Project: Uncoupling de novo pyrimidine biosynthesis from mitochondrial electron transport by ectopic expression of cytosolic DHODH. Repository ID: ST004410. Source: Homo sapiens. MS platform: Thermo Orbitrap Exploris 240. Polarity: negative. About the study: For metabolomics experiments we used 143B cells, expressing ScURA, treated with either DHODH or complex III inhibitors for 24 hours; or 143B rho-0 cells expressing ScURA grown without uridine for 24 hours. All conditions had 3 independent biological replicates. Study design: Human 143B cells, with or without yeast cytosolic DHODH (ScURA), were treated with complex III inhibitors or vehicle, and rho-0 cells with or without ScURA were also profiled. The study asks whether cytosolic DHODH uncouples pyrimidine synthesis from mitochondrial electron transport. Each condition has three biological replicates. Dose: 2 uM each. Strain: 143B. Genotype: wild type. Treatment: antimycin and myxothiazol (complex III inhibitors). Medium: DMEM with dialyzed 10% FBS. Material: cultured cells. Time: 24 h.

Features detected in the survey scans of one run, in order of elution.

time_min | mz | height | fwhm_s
7.80 | 143.108 | 1.3e5 | 6
7.81 | 307.074 | 1.0e6 | 29
7.81 | 165.019 | 2.6e5 | 22
7.81 | 361.995 | 2.5e5 | 25
7.81 | 232.066 | 1.6e5 | 11
7.83 | 796.226 | 7.5e5 | 11
7.83 | 434.087 | 4.1e5 | 8
7.83 | 819.261 | 3.6e5 | 8
7.83 | 190.061 | 2.3e5 | 24
7.83 | 818.208 | 2.0e5 | 11
7.83 | 475.111 | 1.9e5 | 8
7.84 | 306.048 | 2.7e5 | 10
7.84 | 343.090 | 2.5e5 | 9
7.86 | 61.005 | 1.8e5 | 7
7.86 | 116.072 | 1.6e5 | 11
7.86 | 159.066 | 1.3e5 | 6
7.87 | 189.060 | 1.7e6 | 14
7.87 | 302.099 | 4.7e5 | 10
7.87 | 168.028 | 4.5e5 | 19
7.87 | 146.042 | 4.0e5 | 8
7.87 | 658.177 | 2.0e5 | 13
7.87 | 237.134 | 1.6e5 | 5
7.87 | 148.052 | 1.4e5 | 7
7.89 | 231.062 | 1.6e6 | 16
7.89 | 521.132 | 1.1e6 | 9
7.89 | 170.046 | 6.6e5 | 13
7.89 | 226.864 | 4.0e5 | 18
7.89 | 704.198 | 3.1e5 | 11
7.89 | 128.997 | 1.9e5 | 41
7.90 | 261.073 | 1.1e6 | 9
7.90 | 243.062 | 4.0e5 | 9
7.90 | 147.030 | 2.7e5 | 7
7.90 | 144.067 | 1.8e5 | 12
7.92 | 488.161 | 4.5e5 | 9
7.92 | 87.045 | 2.2e5 | 18
7.92 | 383.083 | 1.6e5 | 6
7.93 | 315.081 | 1.2e6 | 11
7.93 | 397.114 | 5.7e5 | 10
7.93 | 293.099 | 3.3e5 | 13
7.93 | 498.146 | 2.9e5 | 11
7.95 | 102.056 | 1.6e6 | 11
7.95 | 476.165 | 6.7e5 | 10
7.95 | 147.043 | 4.0e5 | 11
7.95 | 544.167 | 2.3e5 | 7
7.97 | 349.018 | 2.4e5 | 7
7.98 | 659.231 | 1.4e6 | 9
7.98 | 184.961 | 2.5e5 | 22
8.00 | 842.297 | 5.3e5 | 8
8.00 | 152.012 | 2.6e5 | 13
8.00 | 199.000 | 1.5e5 | 16
8.00 | 130.087 | 1.3e5 | 5
8.01 | 132.030 | 2.2e6 | 5
8.01 | 168.043 | 1.4e6 | 10
8.01 | 681.212 | 3.4e5 | 12
8.01 | 512.177 | 2.2e5 | 9
8.03 | 330.115 | 4.3e5 | 11
8.03 | 220.032 | 3.0e5 | 12
8.03 | 287.101 | 2.5e5 | 10
8.03 | 351.093 | 2.5e5 | 12
8.03 | 100.040 | 2.3e5 | 6
8.03 | 365.124 | 2.3e5 | 8
8.03 | 219.976 | 2.1e5 | 11
8.03 | 167.035 | 1.9e5 | 11
8.03 | 199.097 | 1.7e5 | 10
8.04 | 695.244 | 8.4e5 | 7
8.04 | 427.125 | 6.5e5 | 8
8.04 | 122.985 | 6.1e5 | 11
8.04 | 95.962 | 3.5e5 | 11
8.04 | 255.224 | 1.9e5 | 11
8.04 | 86.025 | 1.7e5 | 7
8.06 | 218.035 | 1.1e6 | 12
8.07 | 280.036 | 8.8e5 | 9
8.07 | 115.004 | 3.1e5 | 17
8.07 | 239.140 | 2.9e5 | 52
8.07 | 145.051 | 1.4e5 | 9
8.07 | 102.064 | 1.3e5 | 11
8.09 | 548.190 | 4.2e5 | 8
8.09 | 293.176 | 2.0e5 | 9
8.09 | 270.215 | 1.7e5 | 4
8.10 | 357.154 | 5.0e5 | 9
8.10 | 61.001 | 3.7e5 | 9
8.10 | 687.273 | 1.7e5 | 6
8.10 | 72.009 | 1.1e5 | 8
8.12 | 130.051 | 3.6e5 | 12
8.12 | 540.220 | 1.8e5 | 6
8.12 | 100.040 | 1.4e5 | 6
8.14 | 131.083 | 1.2e6 | 10
8.14 | 217.083 | 3.2e5 | 10
8.14 | 343.123 | 2.1e5 | 6
8.15 | 147.030 | 1.0e6 | 6
8.15 | 114.020 | 4.9e5 | 26
8.15 | 156.030 | 2.1e5 | 13
8.15 | 247.094 | 2.0e5 | 6
8.15 | 165.019 | 1.9e5 | 18
8.15 | 196.070 | 1.9e5 | 7
8.15 | 274.104 | 1.8e5 | 20
8.15 | 281.161 | 1.6e5 | 10
8.15 | 215.129 | 1.3e5 | 4
8.15 | 160.062 | 1.2e5 | 5
8.17 | 349.183 | 4.4e5 | 6
8.17 | 343.090 | 4.3e5 | 8
8.17 | 272.054 | 2.8e5 | 9
8.17 | 229.083 | 1.9e5 | 6
8.17 | 315.096 | 1.4e5 | 10
8.17 | 96.009 | 1.4e5 | 22
8.17 | 115.076 | 1.3e5 | 9
8.17 | 203.067 | 1.2e5 | 8
8.18 | 328.059 | 2.3e5 | 6
8.18 | 61.007 | 1.9e5 | 8
8.18 | 143.108 | 1.3e5 | 7
8.20 | 67.342 | 9.9e5 | 4
8.20 | 168.991 | 7.2e5 | 4
8.20 | 516.204 | 3.2e5 | 7
8.20 | 103.999 | 2.4e5 | 24
8.20 | 404.104 | 2.4e5 | 12
8.20 | 130.087 | 1.7e5 | 10
8.20 | 121.029 | 1.6e5 | 6
8.20 | 414.097 | 1.1e5 | 11
8.20 | 243.099 | 1.0e5 | 5
8.21 | 273.038 | 6.4e5 | 9
8.21 | 346.055 | 2.0e5 | 6
8.21 | 171.066 | 1.9e5 | 27
8.23 | 488.161 | 3.4e5 | 11
8.23 | 378.025 | 1.6e5 | 8
8.23 | 334.126 | 1.5e5 | 10
8.23 | 95.980 | 1.3e5 | 6
8.24 | 60.987 | 6.7e5 | 4
8.24 | 789.140 | 4.8e5 | 12
8.24 | 433.086 | 2.0e5 | 6
8.24 | 259.022 | 1.6e5 | 6
8.24 | 170.997 | 1.4e5 | 11
8.26 | 60.991 | 1.4e6 | 7
8.26 | 474.146 | 1.0e6 | 12
8.26 | 470.047 | 5.8e5 | 7
8.26 | 642.165 | 3.7e5 | 8
8.26 | 476.074 | 2.8e5 | 10
8.26 | 246.968 | 2.1e5 | 14
8.26 | 534.067 | 2.0e5 | 8
8.26 | 173.009 | 1.4e5 | 9
8.28 | 60.986 | 5.1e5 | 7
8.28 | 143.035 | 2.4e5 | 36
8.28 | 302.028 | 2.2e5 | 8
8.28 | 175.995 | 1.5e5 | 10
8.29 | 472.062 | 2.0e5 | 8
8.31 | 291.083 | 1.1e6 | 11
8.31 | 352.996 | 9.1e5 | 11
8.31 | 613.140 | 6.5e5 | 25
8.31 | 356.992 | 4.5e5 | 7
8.31 | 354.993 | 4.0e5 | 14
8.31 | 461.081 | 3.8e5 | 10
8.31 | 87.045 | 1.9e5 | 14
8.31 | 287.050 | 1.5e5 | 6
8.32 | 80.965 | 4.9e5 | 23
8.32 | 134.047 | 4.3e5 | 13
8.32 | 207.956 | 2.3e5 | 7
8.32 | 131.071 | 1.9e5 | 19
8.32 | 86.025 | 1.5e5 | 7
8.34 | 168.991 | 1.2e6 | 9
8.34 | 205.960 | 5.2e5 | 14
8.35 | 558.064 | 1.5e5 | 8
8.37 | 511.106 | 9.0e5 | 13
8.37 | 513.122 | 5.7e5 | 7
8.37 | 319.043 | 2.3e5 | 7
8.37 | 400.971 | 2.0e5 | 6
8.37 | 90.971 | 1.3e5 | 6
8.37 | 489.146 | 1.3e5 | 4
8.38 | 270.932 | 7.8e5 | 6
8.38 | 341.108 | 6.2e5 | 17
8.38 | 116.929 | 4.2e5 | 12
8.38 | 179.056 | 3.7e5 | 19
8.38 | 377.085 | 3.1e5 | 20
8.38 | 175.025 | 3.0e5 | 8
8.38 | 343.019 | 2.7e5 | 7
8.40 | 341.004 | 1.1e6 | 8
8.40 | 243.048 | 2.9e5 | 13
8.40 | 100.986 | 1.9e5 | 12
8.42 | 683.225 | 1.6e5 | 10
8.42 | 254.220 | 1.0e5 | 5
8.43 | 61.000 | 6.1e5 | 11
8.43 | 317.028 | 3.7e5 | 21
8.43 | 684.051 | 2.4e5 | 15
8.43 | 151.520 | 2.3e5 | 15
8.43 | 103.004 | 1.9e5 | 16
8.43 | 87.045 | 1.8e5 | 9
8.43 | 398.955 | 1.7e5 | 11
8.45 | 268.916 | 1.9e6 | 6
8.45 | 628.056 | 1.7e6 | 16
8.45 | 161.046 | 8.8e5 | 21
8.45 | 194.906 | 3.5e5 | 11
8.45 | 650.038 | 2.1e5 | 11
8.45 | 116.035 | 2.0e5 | 8
8.45 | 271.228 | 1.6e5 | 6
8.46 | 606.049 | 4.4e5 | 7
8.48 | 67.453 | 6.5e5 | 9
8.49 | 776.072 | 3.8e5 | 9
8.49 | 151.520 | 2.5e5 | 5
8.51 | 78.959 | 1.9e6 | 4
8.51 | 726.033 | 6.3e5 | 6
8.51 | 439.085 | 6.0e5 | 6
8.51 | 61.003 | 2.1e5 | 24
